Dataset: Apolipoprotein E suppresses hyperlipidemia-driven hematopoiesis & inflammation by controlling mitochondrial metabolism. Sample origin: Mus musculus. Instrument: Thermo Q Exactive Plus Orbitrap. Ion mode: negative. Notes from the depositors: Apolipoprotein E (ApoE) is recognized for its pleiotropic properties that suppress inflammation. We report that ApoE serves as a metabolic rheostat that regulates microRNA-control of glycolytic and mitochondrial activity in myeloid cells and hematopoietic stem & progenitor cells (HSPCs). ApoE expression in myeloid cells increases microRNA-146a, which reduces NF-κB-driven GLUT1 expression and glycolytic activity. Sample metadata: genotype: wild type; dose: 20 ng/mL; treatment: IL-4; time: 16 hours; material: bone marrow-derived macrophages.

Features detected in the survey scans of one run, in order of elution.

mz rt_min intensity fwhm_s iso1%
216.9854 3.71 1.9e5 7 -
253.0719 3.71 1.9e5 7 -
209.0822 3.71 1.9e5 13 -
225.0809 3.71 1.7e5 15 -
262.1299 3.71 1.5e5 16 -
325.1324 3.71 1.4e5 10 -
327.1226 3.71 1.1e5 8 -
341.1615 3.74 1.0e6 8 -
255.1010 3.74 8.8e5 7 -
132.8681 3.74 8.3e5 35 -
199.0075 3.74 8.1e5 7 -
251.1656 3.74 5.5e5 12 -
790.5678 3.74 5.3e5 7 51
157.3289 3.74 5.1e5 5 -
297.2076 3.74 5.0e5 23 -
134.8654 3.74 4.6e5 35 -
253.1119 3.74 4.0e5 7 -
131.0352 3.74 2.7e5 7 -
288.1820 3.74 2.0e5 7 -
143.0351 3.74 1.8e5 7 -
393.1330 3.74 1.8e5 7 -
325.1431 3.74 1.8e5 8 -
60.0178 3.74 1.7e5 38 -
197.0491 3.74 1.7e5 44 -
191.1081 3.76 1.2e6 7 -
257.1035 3.76 8.7e5 17 -
299.1869 3.76 8.1e5 22 -
169.1237 3.76 7.2e5 10 -
313.2389 3.76 6.9e5 10 -
239.1656 3.76 6.6e5 15 -
279.0049 3.76 3.8e5 12 -
315.2183 3.76 3.2e5 28 -
355.1767 3.76 2.8e5 15 -
99.0816 3.76 2.8e5 8 -
279.1737 3.76 2.5e5 7 -
311.1867 3.76 2.4e5 25 -
237.1500 3.76 2.2e5 22 -
325.2023 3.76 2.2e5 17 -
136.8633 3.76 2.2e5 37 -
263.1504 3.76 2.1e5 10 -
249.1172 3.79 1.3e6 8 -
235.1017 3.79 1.0e6 8 -
155.0717 3.79 1.0e6 15 -
211.1344 3.79 8.7e5 15 -
449.1517 3.79 7.7e5 8 -
225.1499 3.79 7.0e5 15 -
285.1711 3.79 6.4e5 20 -
267.0909 3.79 6.0e5 69 -
293.1399 3.79 5.5e5 8 -
315.2548 3.79 4.1e5 12 -
329.1981 3.79 4.0e5 12 -
287.1142 3.79 3.8e5 12 -
101.0609 3.79 3.7e5 12 -
223.1706 3.79 3.6e5 7 -
251.0599 3.79 3.5e5 8 -
249.0442 3.79 3.0e5 7 -
327.1821 3.79 2.7e5 22 -
137.0359 3.79 2.6e5 10 -
230.1189 3.79 2.6e5 8 -
181.1238 3.79 2.1e5 13 -
183.0666 3.79 2.1e5 13 -
219.1030 3.79 1.4e5 19 -
259.1190 3.82 1.2e6 12 17
271.1554 3.82 1.2e6 12 18
275.1503 3.82 1.2e6 10 18
273.2073 3.82 1.1e6 8 -
269.1761 3.82 1.1e6 17 -
500.2790 3.82 1.1e6 7 -
317.1977 3.82 1.0e6 8 -
175.0979 3.82 1.0e6 8 -
287.1867 3.82 9.7e5 8 -
285.1347 3.82 9.6e5 25 -
301.2025 3.82 9.4e5 23 -
305.1611 3.82 9.4e5 8 -
365.1184 3.82 8.9e5 7 -
207.0703 3.82 8.5e5 8 -
267.1240 3.82 8.1e5 8 -
156.9966 3.82 8.0e5 7 -
554.3484 3.82 7.9e5 7 -
143.0716 3.82 7.7e5 8 -
315.1263 3.82 7.6e5 8 -
225.1137 3.82 7.5e5 8 -
301.1662 3.82 7.1e5 10 -
297.1714 3.82 7.0e5 10 -
303.1818 3.82 6.7e5 8 -
283.1193 3.82 6.5e5 10 -
279.1276 3.82 6.3e5 8 -
524.3000 3.82 6.2e5 7 -
313.1661 3.82 6.2e5 12 -
351.1857 3.82 6.1e5 8 -
193.0180 3.82 6.0e5 7 -
281.1424 3.82 5.9e5 8 -
299.1506 3.82 5.6e5 13 -
243.0878 3.82 5.5e5 10 -
383.2085 3.82 5.5e5 8 -
303.1454 3.82 5.4e5 10 -
401.0877 3.82 5.2e5 7 -
247.1191 3.82 5.2e5 10 -
362.1018 3.82 5.0e5 7 -
299.2234 3.82 4.9e5 12 -
